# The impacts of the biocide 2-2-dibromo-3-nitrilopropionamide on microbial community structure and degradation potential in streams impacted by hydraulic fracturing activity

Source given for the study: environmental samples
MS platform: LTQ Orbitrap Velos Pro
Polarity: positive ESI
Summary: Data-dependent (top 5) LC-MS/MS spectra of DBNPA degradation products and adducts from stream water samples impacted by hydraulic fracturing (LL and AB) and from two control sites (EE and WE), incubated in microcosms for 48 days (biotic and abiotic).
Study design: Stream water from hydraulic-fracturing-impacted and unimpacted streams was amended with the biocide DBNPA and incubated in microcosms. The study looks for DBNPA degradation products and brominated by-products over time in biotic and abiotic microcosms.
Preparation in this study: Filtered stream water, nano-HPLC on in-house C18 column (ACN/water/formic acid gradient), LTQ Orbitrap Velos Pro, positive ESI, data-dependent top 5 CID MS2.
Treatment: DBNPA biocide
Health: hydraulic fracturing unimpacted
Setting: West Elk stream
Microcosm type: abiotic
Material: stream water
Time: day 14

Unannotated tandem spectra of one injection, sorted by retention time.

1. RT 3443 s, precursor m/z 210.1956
(100.1120, 0.045)
(111.0917, 0.064)
(139.1230, 1.000)
(165.1386, 0.089)
(167.1543, 0.181)
(210.1964, 0.057)

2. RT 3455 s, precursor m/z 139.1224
(69.9645, 0.041)
(84.0811, 0.043)
(97.0760, 0.459)
(98.0964, 0.508)
(111.0917, 1.000)
(122.0965, 0.258)
(124.0996, 0.235)
(139.1231, 0.575)

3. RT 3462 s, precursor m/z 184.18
(96.0807, 0.127)
(98.0965, 0.212)
(113.1073, 1.000)
(126.1277, 0.101)
(139.1230, 0.729)
(140.1071, 0.101)
(140.1267, 0.063)
(141.1386, 0.103)
(166.1419, 0.131)
(167.1543, 0.278)

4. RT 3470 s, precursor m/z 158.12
(100.0757, 0.174)
(113.1074, 0.049)
(114.0914, 1.000)
(140.1071, 0.384)
(141.0912, 0.137)

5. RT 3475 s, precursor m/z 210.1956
(100.1121, 0.043)
(111.0917, 0.068)
(139.1230, 1.000)
(165.1387, 0.094)
(167.1543, 0.163)
(210.1965, 0.077)

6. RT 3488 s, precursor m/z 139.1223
(59.0828, 0.060)
(60.9997, 0.058)
(77.0936, 0.056)
(96.0807, 0.104)
(97.0759, 0.433)
(98.0964, 0.509)
(111.0916, 1.000)
(122.0963, 0.187)
(124.0993, 0.245)
(139.1229, 0.628)

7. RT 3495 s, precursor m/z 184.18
(96.0807, 0.193)
(98.0964, 0.266)
(113.1073, 0.681)
(126.1276, 0.129)
(139.1230, 1.000)
(140.1069, 0.103)
(140.1262, 0.082)
(141.1390, 0.107)
(166.1420, 0.153)
(167.1543, 0.451)

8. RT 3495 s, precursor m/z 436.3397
(209.1649, 0.227)
(210.1488, 0.164)
(226.1915, 0.514)
(227.1949, 0.188)
(265.2162, 0.188)
(336.2281, 1.000)
(337.2319, 0.617)
(391.3419, 0.117)
(417.3224, 0.273)
(418.3257, 0.243)

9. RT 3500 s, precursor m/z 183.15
(105.0336, 0.043)
(111.0917, 0.440)
(112.0951, 0.055)
(125.1074, 0.054)
(137.1074, 0.061)
(138.0914, 0.368)
(139.1230, 0.513)
(140.1305, 0.066)
(165.1386, 0.858)
(183.1492, 1.000)

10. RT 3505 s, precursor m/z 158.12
(100.0757, 0.193)
(113.1074, 0.048)
(114.0914, 1.000)
(140.1071, 0.466)
(141.0911, 0.146)

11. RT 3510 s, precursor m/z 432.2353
(267.1227, 1.000)
(369.1703, 0.089)
(387.0896, 0.054)
(387.1797, 0.709)
(395.3632, 0.397)
(396.3668, 0.370)
(414.3136, 0.756)
(415.3168, 0.596)
(418.0876, 0.044)

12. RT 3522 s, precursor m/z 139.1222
(84.0809, 0.046)
(96.0806, 0.064)
(97.0760, 0.362)
(98.0964, 0.453)
(111.0916, 1.000)
(122.0963, 0.195)
(124.0992, 0.106)
(139.1230, 0.484)

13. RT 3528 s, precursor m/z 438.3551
(112.9012, 0.156)
(138.9681, 0.168)
(202.0508, 0.237)
(213.1426, 0.175)
(226.0758, 0.166)
(291.7303, 0.209)
(395.0611, 0.167)
(412.0764, 0.938)
(412.0988, 0.842)
(422.1132, 1.000)

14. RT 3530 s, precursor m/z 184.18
(96.0807, 0.180)
(98.0964, 0.294)
(113.1073, 0.995)
(126.1276, 0.180)
(139.1230, 1.000)
(140.1071, 0.138)
(140.1265, 0.114)
(141.1386, 0.114)
(166.1419, 0.183)
(167.1542, 0.421)

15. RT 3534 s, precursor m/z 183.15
(111.0917, 0.489)
(112.0951, 0.075)
(125.1075, 0.063)
(137.1073, 0.059)
(138.0915, 0.276)
(139.1231, 0.694)
(140.1073, 0.063)
(140.1306, 0.081)
(165.1387, 0.888)
(183.1493, 1.000)

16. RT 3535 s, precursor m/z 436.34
(209.1648, 0.229)
(226.1914, 0.579)
(227.1947, 0.250)
(265.2162, 0.241)
(336.2280, 1.000)
(337.2317, 0.956)
(391.2841, 0.307)
(391.3420, 0.610)
(417.3225, 0.282)
(418.3259, 0.429)

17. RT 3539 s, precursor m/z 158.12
(100.0756, 0.221)
(113.1073, 0.044)
(114.0913, 1.000)
(140.1070, 0.549)
(141.0910, 0.157)

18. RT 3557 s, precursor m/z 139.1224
(88.0451, 0.047)
(92.0999, 0.044)
(96.0808, 0.076)
(97.0761, 0.495)
(98.0965, 0.490)
(111.0918, 1.000)
(122.0967, 0.196)
(124.0998, 0.084)
(124.1326, 0.044)
(139.1232, 0.598)

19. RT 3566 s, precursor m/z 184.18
(96.0808, 0.250)
(98.0964, 0.251)
(111.0918, 0.081)
(113.1074, 0.637)
(126.1278, 0.175)
(139.1231, 1.000)
(140.1068, 0.096)
(141.1386, 0.108)
(166.1421, 0.165)
(167.1543, 0.487)

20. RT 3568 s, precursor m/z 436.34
(209.1646, 0.214)
(226.1911, 0.582)
(227.1947, 0.194)
(265.2159, 0.246)
(336.2278, 1.000)
(337.2312, 0.772)
(391.2838, 0.380)
(391.3416, 0.518)
(417.3217, 0.274)
(418.3254, 0.290)

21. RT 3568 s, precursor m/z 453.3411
(209.1650, 0.355)
(210.1489, 0.076)
(210.1682, 0.065)
(226.1914, 0.119)
(336.2281, 0.229)
(337.2315, 0.066)
(417.3225, 0.047)
(435.3333, 0.989)
(436.3365, 1.000)
(453.3436, 0.062)

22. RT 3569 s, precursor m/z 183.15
(105.0334, 0.067)
(111.0916, 0.479)
(112.0949, 0.100)
(125.1073, 0.101)
(138.0914, 0.314)
(139.1230, 0.601)
(140.1069, 0.061)
(140.1301, 0.060)
(165.1386, 0.863)
(183.1492, 1.000)

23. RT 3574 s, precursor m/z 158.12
(100.0756, 0.162)
(114.0913, 1.000)
(140.1069, 0.602)
(141.0910, 0.150)

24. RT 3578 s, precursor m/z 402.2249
(237.1124, 0.447)
(283.2635, 0.048)
(338.2156, 0.186)
(357.1698, 0.072)
(366.3236, 0.053)
(369.2395, 0.042)
(370.2420, 1.000)
(383.3308, 0.045)
(384.3337, 0.076)

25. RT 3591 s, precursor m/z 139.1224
(64.0385, 0.044)
(96.0806, 0.079)
(97.0759, 0.393)
(98.0964, 0.493)
(106.8759, 0.050)
(111.0917, 1.000)
(122.0963, 0.177)
(124.0992, 0.107)
(126.9819, 0.043)
(139.1230, 0.632)

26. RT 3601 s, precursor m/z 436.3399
(209.1649, 0.263)
(226.1912, 0.518)
(227.1947, 0.215)
(265.2159, 0.238)
(336.2277, 1.000)
(337.2314, 0.955)
(391.2836, 0.395)
(391.3420, 0.218)
(417.3218, 0.278)
(418.3251, 0.350)

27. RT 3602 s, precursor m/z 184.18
(96.0807, 0.189)
(98.0964, 0.247)
(113.1074, 0.958)
(126.1276, 0.129)
(139.1231, 1.000)
(140.1072, 0.084)
(141.1387, 0.175)
(156.1383, 0.077)
(166.1421, 0.146)
(167.1543, 0.467)

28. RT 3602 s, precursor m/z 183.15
(105.0336, 0.051)
(111.0917, 0.476)
(112.0950, 0.091)
(125.1073, 0.063)
(137.1074, 0.073)
(138.0914, 0.307)
(139.1230, 0.487)
(140.1305, 0.083)
(165.1386, 0.833)
(183.1492, 1.000)

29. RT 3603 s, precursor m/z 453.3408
(209.1651, 0.289)
(210.1490, 0.065)
(210.1683, 0.055)
(226.1915, 0.086)
(336.2283, 0.180)
(337.2319, 0.065)
(417.3228, 0.041)
(435.3335, 0.788)
(436.3367, 1.000)
(453.3439, 0.065)

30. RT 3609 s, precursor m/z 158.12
(100.0757, 0.254)
(113.0597, 0.049)
(113.1074, 0.041)
(114.0913, 1.000)
(140.1070, 0.987)
(141.0909, 0.192)

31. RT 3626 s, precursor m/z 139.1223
(96.0808, 0.122)
(97.0760, 0.410)
(98.0964, 0.441)
(111.0916, 1.000)
(122.0965, 0.203)
(124.0995, 0.132)
(139.1230, 0.523)

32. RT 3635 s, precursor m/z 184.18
(96.0807, 0.288)
(98.0966, 0.239)
(113.1074, 1.000)
(115.1231, 0.138)
(126.1279, 0.163)
(139.1231, 0.921)
(140.1264, 0.099)
(141.1387, 0.340)
(166.1417, 0.151)
(167.1543, 0.515)

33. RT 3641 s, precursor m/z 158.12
(100.0757, 0.188)
(113.0598, 0.077)
(114.0914, 0.949)
(140.1071, 1.000)
(141.0912, 0.176)

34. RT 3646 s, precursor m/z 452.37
(209.1649, 0.506)
(210.1492, 0.107)
(226.1914, 0.128)
(335.2419, 0.041)
(336.2280, 0.268)
(371.2938, 0.109)
(389.2689, 0.049)
(417.3215, 0.062)
(435.3331, 1.000)

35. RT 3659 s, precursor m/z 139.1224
(79.0182, 0.050)
(96.0808, 0.111)
(97.0759, 0.633)
(98.0963, 0.779)
(100.9301, 0.046)
(111.0916, 1.000)
(121.0283, 0.059)
(122.0963, 0.371)
(124.0995, 0.199)
(139.1229, 0.882)

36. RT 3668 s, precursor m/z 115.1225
(72.0807, 0.424)
(85.0761, 0.042)
(86.0838, 0.560)
(87.0917, 0.203)
(98.0964, 1.000)

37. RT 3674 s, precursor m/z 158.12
(100.0756, 0.119)
(113.0597, 0.092)
(114.0913, 0.725)
(140.1069, 1.000)
(141.0910, 0.111)

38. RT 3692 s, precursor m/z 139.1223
(82.0534, 0.063)
(96.0809, 0.101)
(97.0759, 0.418)
(98.0965, 0.719)
(111.0916, 1.000)
(122.0965, 0.532)
(123.0920, 0.082)
(124.0996, 0.220)
(136.0056, 0.064)
(139.1229, 0.838)

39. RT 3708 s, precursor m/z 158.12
(100.0757, 0.164)
(113.0597, 0.090)
(114.0913, 0.668)
(140.1070, 1.000)
(141.0910, 0.135)

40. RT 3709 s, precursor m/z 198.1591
(111.0917, 0.149)
(122.0964, 0.081)
(136.0056, 0.042)
(154.1339, 0.172)
(170.0346, 0.043)
(170.1540, 0.062)
(180.1496, 1.000)
(181.1337, 0.052)

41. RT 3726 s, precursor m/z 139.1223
(74.9206, 0.053)
(96.0807, 0.141)
(97.0760, 0.570)
(98.0964, 0.785)
(102.8855, 0.049)
(111.0917, 1.000)
(121.0287, 0.050)
(122.0964, 0.536)
(124.0993, 0.266)
(139.1231, 0.749)

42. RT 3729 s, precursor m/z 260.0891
(186.0536, 0.092)
(189.0168, 1.000)
(214.0849, 0.784)
(242.0911, 0.348)

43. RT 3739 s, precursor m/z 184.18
(96.0809, 0.228)
(98.0965, 0.263)
(113.1074, 0.796)
(126.1278, 0.218)
(136.0057, 0.081)
(139.1232, 1.000)
(140.1068, 0.134)
(141.1386, 0.129)
(166.1421, 0.158)
(167.1546, 0.497)

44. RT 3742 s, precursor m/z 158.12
(100.0757, 0.140)
(113.0597, 0.080)
(114.0914, 0.632)
(140.1070, 1.000)
(141.0911, 0.121)

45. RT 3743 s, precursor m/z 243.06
(169.0271, 0.308)
(187.0376, 1.000)
(197.0332, 0.296)
(197.0583, 0.596)
(215.0690, 0.117)
(225.0645, 0.884)

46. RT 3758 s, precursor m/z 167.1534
(112.1123, 0.006)
(122.0965, 0.056)
(124.1121, 0.015)
(126.1278, 0.067)
(136.0055, 0.009)
(138.1153, 0.008)
(139.1231, 0.135)
(150.1279, 0.013)
(152.1310, 0.007)
(167.1544, 1.000)

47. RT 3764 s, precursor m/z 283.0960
(173.0124, 0.023)
(191.0241, 0.515)
(201.0197, 0.472)
(216.0768, 0.038)
(226.0724, 0.037)
(241.1085, 0.027)
(254.1037, 0.271)
(266.1039, 0.022)
(283.0979, 1.000)

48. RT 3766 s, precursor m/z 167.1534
(122.0964, 0.108)
(124.1121, 0.027)
(125.1073, 0.033)
(126.1277, 0.051)
(138.1153, 0.008)
(139.1229, 0.107)
(150.1277, 0.024)
(152.1307, 0.006)
(167.1542, 1.000)

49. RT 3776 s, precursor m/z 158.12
(72.0808, 0.041)
(100.0757, 0.177)
(113.0598, 0.076)
(113.1074, 0.055)
(114.0914, 0.701)
(114.1108, 0.090)
(140.1071, 1.000)
(141.0911, 0.151)

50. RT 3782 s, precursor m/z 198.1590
(111.0917, 0.183)
(122.0963, 0.114)
(136.0056, 0.070)
(154.0351, 0.061)
(154.1339, 0.199)
(180.1496, 1.000)
(181.1338, 0.059)

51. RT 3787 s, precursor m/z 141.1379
(70.0651, 0.106)
(96.0808, 0.277)
(97.0760, 0.275)
(98.0964, 0.337)
(100.1121, 0.140)
(111.0917, 0.147)
(112.0995, 1.000)
(113.1073, 0.051)
(124.1122, 0.626)
(141.1387, 0.102)

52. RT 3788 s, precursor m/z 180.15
(109.0760, 0.058)
(122.0964, 0.110)
(136.0056, 0.045)
(137.1074, 1.000)
(139.1231, 0.157)
(163.1230, 0.916)
(180.1496, 0.368)

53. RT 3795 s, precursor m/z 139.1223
(96.0808, 0.125)
(97.0760, 0.543)
(98.0964, 0.646)
(109.9853, 0.132)
(111.0917, 1.000)
(121.0285, 0.103)
(122.0965, 0.561)
(124.0995, 0.234)
(136.0056, 0.151)
(139.1230, 0.671)

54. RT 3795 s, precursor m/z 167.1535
(112.1121, 0.007)
(122.0965, 0.091)
(124.1121, 0.017)
(126.1278, 0.056)
(136.0055, 0.011)
(138.1153, 0.009)
(139.1231, 0.143)
(150.1278, 0.020)
(152.1311, 0.008)
(167.1543, 1.000)

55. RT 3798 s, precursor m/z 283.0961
(173.0126, 0.031)
(191.0241, 0.541)
(201.0197, 0.464)
(216.0769, 0.027)
(226.0724, 0.033)
(254.1038, 0.155)
(283.0979, 1.000)

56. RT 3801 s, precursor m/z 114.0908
(72.0807, 1.000)
(86.0600, 0.058)
(86.0964, 0.059)
(96.0807, 0.237)
(97.0841, 0.208)

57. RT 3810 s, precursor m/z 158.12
(100.0756, 0.181)
(113.0597, 0.096)
(113.1073, 0.052)
(114.0913, 0.722)
(114.1106, 0.092)
(140.1070, 1.000)
(141.0910, 0.160)

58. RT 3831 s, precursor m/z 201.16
(97.0760, 0.051)
(113.1073, 0.374)
(115.1229, 0.071)
(116.1070, 0.096)
(136.0055, 0.077)
(139.1230, 0.072)
(157.1336, 0.449)
(158.1176, 1.000)
(183.1492, 0.255)
(184.1332, 0.318)

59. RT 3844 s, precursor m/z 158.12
(72.0807, 0.052)
(100.0757, 0.229)
(113.0598, 0.086)
(113.1074, 0.048)
(114.0914, 0.751)
(114.1107, 0.098)
(140.1070, 1.000)
(141.0911, 0.173)

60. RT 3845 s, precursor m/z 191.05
(116.9872, 0.254)
(119.0028, 0.130)
(129.9587, 0.537)
(144.9821, 0.467)
(145.0270, 0.091)
(145.9899, 1.000)
(146.9977, 0.073)
(163.0377, 0.092)
(175.0489, 0.438)
(175.9642, 0.101)

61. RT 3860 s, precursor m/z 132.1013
(50.9234, 0.063)
(66.9265, 0.077)
(88.0757, 0.517)
(89.0790, 1.000)
(94.0768, 0.067)
(115.0947, 0.131)
(116.1070, 0.200)
(119.9740, 0.063)
(119.9958, 0.069)
(122.0788, 0.069)

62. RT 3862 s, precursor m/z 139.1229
(96.0806, 0.115)
(97.0760, 0.455)
(98.0964, 0.663)
(109.9857, 0.078)
(111.0917, 1.000)
(121.0284, 0.211)
(122.0965, 0.637)
(124.0994, 0.147)
(136.0057, 0.178)
(139.1230, 0.836)

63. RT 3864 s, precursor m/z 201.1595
(113.1073, 0.348)
(115.1231, 0.057)
(116.1071, 0.107)
(136.0057, 0.059)
(139.1230, 0.075)
(157.1337, 0.432)
(158.1177, 1.000)
(183.1493, 0.280)
(184.1333, 0.309)

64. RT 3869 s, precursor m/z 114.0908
(72.0808, 1.000)
(86.0600, 0.072)
(86.0964, 0.067)
(96.0808, 0.183)
(97.0842, 0.207)

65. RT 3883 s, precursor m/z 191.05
(116.9871, 0.173)
(119.0029, 0.083)
(129.9586, 0.381)
(144.9821, 0.348)
(145.0271, 0.067)
(145.9899, 1.000)
(146.9978, 0.056)
(164.0004, 0.079)
(175.0489, 0.310)
(175.9642, 0.072)

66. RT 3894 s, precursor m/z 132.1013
(65.0303, 0.048)
(75.0766, 0.044)
(80.0704, 0.049)
(88.0756, 0.442)
(89.0790, 1.000)
(115.0945, 0.146)
(116.1071, 0.136)

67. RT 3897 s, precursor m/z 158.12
(100.0756, 0.279)
(113.0597, 0.090)
(113.1073, 0.106)
(114.0913, 1.000)
(114.1106, 0.153)
(140.1070, 0.988)
(141.0910, 0.244)

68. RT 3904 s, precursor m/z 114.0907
(72.0807, 1.000)
(86.0600, 0.065)
(86.0964, 0.060)
(96.0807, 0.176)
(97.0841, 0.189)

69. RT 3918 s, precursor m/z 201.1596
(97.0760, 0.055)
(113.1074, 0.364)
(116.1070, 0.099)
(139.1231, 0.088)
(157.1336, 0.507)
(158.1177, 1.000)
(183.1492, 0.261)
(184.1333, 0.291)

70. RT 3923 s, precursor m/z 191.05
(116.9872, 0.303)
(119.0028, 0.152)
(129.9586, 0.695)
(144.9821, 0.648)
(145.0271, 0.108)
(145.9899, 1.000)
(146.9978, 0.089)
(162.9928, 0.079)
(175.0488, 0.422)
(175.9641, 0.120)

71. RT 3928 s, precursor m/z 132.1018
(53.9164, 0.051)
(69.9500, 0.060)
(88.0756, 0.459)
(89.0790, 1.000)
(90.0105, 0.065)
(92.9815, 0.050)
(115.0946, 0.127)
(116.1071, 0.282)
(117.9950, 0.120)
(119.9742, 0.088)

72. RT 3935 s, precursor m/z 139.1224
(96.0807, 0.155)
(97.0761, 0.426)
(98.0964, 0.838)
(111.0917, 1.000)
(121.0283, 0.179)
(122.0964, 0.460)
(124.0993, 0.173)
(127.9956, 0.097)
(136.0057, 0.222)
(139.1230, 0.845)

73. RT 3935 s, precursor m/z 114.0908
(72.0807, 1.000)
(86.0599, 0.059)
(86.0964, 0.068)
(96.0807, 0.157)
(97.0841, 0.205)

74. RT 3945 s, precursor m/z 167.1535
(122.0964, 0.438)
(124.1121, 0.062)
(125.1073, 0.054)
(126.1277, 0.045)
(139.1230, 0.082)
(150.1277, 0.103)
(167.1542, 1.000)

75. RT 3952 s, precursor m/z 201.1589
(97.0760, 0.052)
(113.1073, 0.387)
(115.1230, 0.048)
(116.1071, 0.062)
(136.0056, 0.053)
(139.1230, 0.087)
(157.1336, 0.539)
(158.1176, 1.000)
(183.1493, 0.250)
(184.1332, 0.284)

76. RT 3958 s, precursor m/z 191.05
(116.9872, 0.291)
(119.0028, 0.146)
(129.9586, 0.685)
(144.9821, 0.554)
(145.9899, 1.000)
(146.9978, 0.079)
(162.9927, 0.095)
(164.0004, 0.091)
(175.0488, 0.341)
(175.9640, 0.120)

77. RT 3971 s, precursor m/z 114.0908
(72.0807, 1.000)
(86.0599, 0.056)
(86.0964, 0.052)
(96.0807, 0.135)
(97.0841, 0.190)

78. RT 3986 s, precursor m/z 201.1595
(97.0761, 0.066)
(113.1074, 0.395)
(115.1230, 0.057)
(116.1070, 0.095)
(139.1231, 0.081)
(157.1337, 0.554)
(158.1177, 1.000)
(183.1493, 0.275)
(184.1333, 0.332)

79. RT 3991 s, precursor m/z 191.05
(116.9872, 0.452)
(119.0029, 0.210)
(129.9586, 0.886)
(144.9821, 0.870)
(145.9899, 1.000)
(146.9978, 0.114)
(162.9564, 0.086)
(162.9926, 0.105)
(175.0488, 0.402)
(175.9641, 0.170)

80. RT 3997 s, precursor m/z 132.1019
(71.8919, 0.064)
(88.0757, 0.501)
(89.0790, 1.000)
(100.1269, 0.057)
(115.0949, 0.168)
(116.1071, 0.341)
(116.1401, 0.053)
(119.9746, 0.078)

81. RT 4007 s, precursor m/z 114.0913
(72.0807, 1.000)
(86.0600, 0.072)
(86.0964, 0.062)
(96.0807, 0.150)
(97.0841, 0.195)

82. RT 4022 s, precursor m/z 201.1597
(97.0760, 0.060)
(100.0756, 0.041)
(113.1073, 0.393)
(115.1230, 0.064)
(116.1069, 0.066)
(139.1232, 0.094)
(157.1337, 0.567)
(158.1176, 1.000)
(183.1492, 0.258)
(184.1332, 0.327)

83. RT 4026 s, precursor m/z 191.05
(116.9872, 0.387)
(119.0029, 0.192)
(129.9587, 0.864)
(144.9821, 0.802)
(145.9899, 1.000)
(146.9978, 0.147)
(162.9927, 0.119)
(164.0005, 0.094)
(175.0489, 0.343)
(175.9641, 0.162)

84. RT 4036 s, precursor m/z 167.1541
(122.0965, 0.199)
(124.1122, 0.026)
(126.1278, 0.067)
(136.0055, 0.018)
(138.1158, 0.012)
(139.1230, 0.143)
(150.1277, 0.054)
(167.1543, 1.000)

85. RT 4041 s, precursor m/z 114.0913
(72.0807, 1.000)
(86.0600, 0.045)
(86.0965, 0.049)
(96.0807, 0.119)
(97.0841, 0.144)

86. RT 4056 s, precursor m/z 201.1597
(97.0760, 0.077)
(113.1073, 0.420)
(115.1229, 0.070)
(116.1071, 0.066)
(139.1230, 0.099)
(157.1336, 0.487)
(158.1176, 1.000)
(183.1492, 0.255)
(184.1332, 0.272)

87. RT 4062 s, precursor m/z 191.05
(116.9872, 0.357)
(119.0029, 0.192)
(129.9587, 0.884)
(144.9822, 0.749)
(145.9900, 1.000)
(146.9979, 0.133)
(162.9928, 0.116)
(164.0005, 0.082)
(175.0489, 0.333)
(175.9641, 0.163)

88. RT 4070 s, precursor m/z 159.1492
(115.0948, 0.053)
(115.1230, 1.000)
(116.1070, 0.110)
(141.1105, 0.086)
(141.1386, 0.045)
(142.1227, 0.128)

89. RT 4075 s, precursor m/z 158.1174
(72.0807, 0.076)
(100.0756, 0.399)
(113.0597, 0.069)
(113.1073, 0.126)
(114.0913, 1.000)
(114.1106, 0.200)
(140.1070, 0.897)
(141.0910, 0.352)

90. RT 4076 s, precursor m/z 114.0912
(72.0807, 1.000)
(86.0600, 0.062)
(86.0964, 0.051)
(96.0807, 0.147)
(97.0841, 0.168)

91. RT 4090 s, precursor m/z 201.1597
(97.0759, 0.054)
(100.0757, 0.042)
(113.1073, 0.408)
(115.1230, 0.081)
(116.1070, 0.064)
(139.1230, 0.084)
(157.1336, 0.524)
(158.1176, 1.000)
(183.1491, 0.229)
(184.1331, 0.312)

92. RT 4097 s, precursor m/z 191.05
(98.9765, 0.087)
(116.9872, 0.423)
(119.0028, 0.217)
(129.9587, 0.967)
(144.9821, 1.000)
(145.9899, 0.805)
(146.9978, 0.155)
(162.9926, 0.125)
(175.0489, 0.252)
(175.9641, 0.180)

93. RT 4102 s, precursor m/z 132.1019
(51.9121, 0.058)
(53.9704, 0.065)
(62.9563, 0.080)
(88.0756, 0.451)
(89.0790, 1.000)
(114.9714, 0.135)
(115.0946, 0.274)
(116.1070, 0.348)
(119.9740, 0.165)
(119.9959, 0.069)

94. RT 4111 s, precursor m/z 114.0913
(70.0650, 0.040)
(72.0807, 1.000)
(86.0600, 0.062)
(86.0964, 0.076)
(96.0807, 0.190)
(97.0841, 0.162)

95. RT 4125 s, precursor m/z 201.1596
(97.0759, 0.047)
(113.1073, 0.379)
(115.1230, 0.123)
(116.1070, 0.063)
(139.1232, 0.097)
(157.1336, 0.530)
(158.1176, 1.000)
(183.1492, 0.235)
(184.1332, 0.313)

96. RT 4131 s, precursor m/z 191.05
(116.9872, 0.434)
(119.0029, 0.220)
(129.9587, 1.000)
(144.9821, 0.928)
(145.9899, 0.581)
(146.9978, 0.134)
(162.9563, 0.082)
(162.9927, 0.138)
(175.0489, 0.270)
(175.9641, 0.166)

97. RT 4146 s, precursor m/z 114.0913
(70.0650, 0.047)
(72.0807, 1.000)
(86.0599, 0.059)
(86.0964, 0.077)
(96.0807, 0.170)
(97.0648, 0.043)
(97.0841, 0.151)

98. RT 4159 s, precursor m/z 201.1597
(97.0760, 0.059)
(113.1074, 0.402)
(115.1230, 0.137)
(116.1071, 0.067)
(136.0057, 0.047)
(139.1231, 0.114)
(157.1336, 0.569)
(158.1177, 1.000)
(183.1492, 0.274)
(184.1332, 0.319)

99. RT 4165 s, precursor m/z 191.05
(116.9872, 0.472)
(119.0029, 0.224)
(129.9587, 1.000)
(144.9821, 0.977)
(145.9899, 0.423)
(146.9978, 0.159)
(162.9563, 0.091)
(162.9926, 0.128)
(175.0489, 0.171)
(175.9641, 0.187)

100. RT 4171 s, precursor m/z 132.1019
(78.9042, 0.075)
(82.9116, 0.080)
(88.0757, 0.644)
(89.0790, 1.000)
(114.9715, 0.122)
(115.0945, 0.110)
(116.1071, 0.323)
(119.9746, 0.104)
(124.0153, 0.094)
(126.0291, 0.070)
